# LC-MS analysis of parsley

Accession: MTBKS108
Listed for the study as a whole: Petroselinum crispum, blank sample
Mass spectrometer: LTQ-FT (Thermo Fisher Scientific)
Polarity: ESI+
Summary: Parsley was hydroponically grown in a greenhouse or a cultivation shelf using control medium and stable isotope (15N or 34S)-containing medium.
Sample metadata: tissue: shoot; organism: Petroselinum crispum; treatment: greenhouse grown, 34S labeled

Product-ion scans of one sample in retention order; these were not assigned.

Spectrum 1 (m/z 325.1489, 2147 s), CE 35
  162.998/4
  211.989/4
  268.118/100
  269.218/57
  307.017/12

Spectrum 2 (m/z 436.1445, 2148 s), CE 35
  175.136/23
  185.922/13
  258.188/19
  264.926/36
  274.911/100
  305.353/24
  313.149/34
  322.030/15
  323.148/13
  349.103/24
  372.899/16
  376.367/24
  391.183/22
  393.099/13
  408.037/16
  409.009/24
  417.214/87
  418.206/15

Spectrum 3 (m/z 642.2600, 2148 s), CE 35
  207.159/9
  311.012/7
  319.182/8
  330.316/6
  348.249/38
  390.113/5
  462.311/6
  480.212/19
  481.217/11
  499.118/4
  510.055/100
  606.469/8
  624.081/11

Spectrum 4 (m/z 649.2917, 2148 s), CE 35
  274.759/9
  311.099/19
  340.191/10
  347.194/9
  349.015/6
  381.349/7
  456.140/10
  468.938/24
  473.411/6
  481.288/7
  487.074/100
  488.363/7
  495.339/9
  526.225/7
  530.478/8
  546.161/13
  587.293/8
  631.199/81

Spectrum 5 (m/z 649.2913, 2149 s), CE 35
  295.227/8
  429.331/10
  438.814/7
  455.148/9
  473.304/17
  486.348/19
  487.337/38
  541.659/7
  543.705/21
  577.048/24
  590.848/9
  605.290/13
  616.874/10
  619.177/8
  622.908/35
  630.606/15
  631.395/100
  632.346/33

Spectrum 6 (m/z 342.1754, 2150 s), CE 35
  163.159/13
  181.181/35
  182.146/8
  203.135/7
  221.268/12
  243.262/40
  253.149/9
  254.151/7
  267.786/7
  273.238/6
  284.886/5
  297.255/83
  298.203/100
  299.263/32
  307.276/20
  315.317/18
  325.359/96
  326.245/6

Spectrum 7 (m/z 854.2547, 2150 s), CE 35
  473.336/57
  498.119/43
  523.404/65
  571.931/43
  637.047/82
  673.511/100
  836.123/43

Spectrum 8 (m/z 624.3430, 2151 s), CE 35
  445.271/100

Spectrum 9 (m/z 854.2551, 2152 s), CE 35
  352.207/17
  415.939/14
  448.098/20
  552.173/30
  642.318/14
  686.457/54
  704.415/17
  722.199/27
  800.547/21
  836.244/100
  837.235/33

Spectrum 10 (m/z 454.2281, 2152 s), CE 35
  160.158/24
  187.910/44
  274.052/55
  281.027/34
  292.150/91
  322.094/43
  331.211/30
  333.266/26
  361.320/25
  369.217/26
  391.311/49
  394.483/42
  399.315/35
  408.113/22
  408.857/20
  410.252/28
  436.362/100
  445.218/34

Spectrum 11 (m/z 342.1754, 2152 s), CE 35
  162.855/22
  163.829/5
  181.072/40
  192.025/6
  202.222/6
  203.817/6
  243.216/50
  280.244/6
  284.946/9
  289.069/7
  297.974/97
  299.140/5
  301.033/7
  306.684/6
  314.324/48
  315.331/20
  325.271/100
  326.005/27

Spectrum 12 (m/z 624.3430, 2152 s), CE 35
  445.192/100
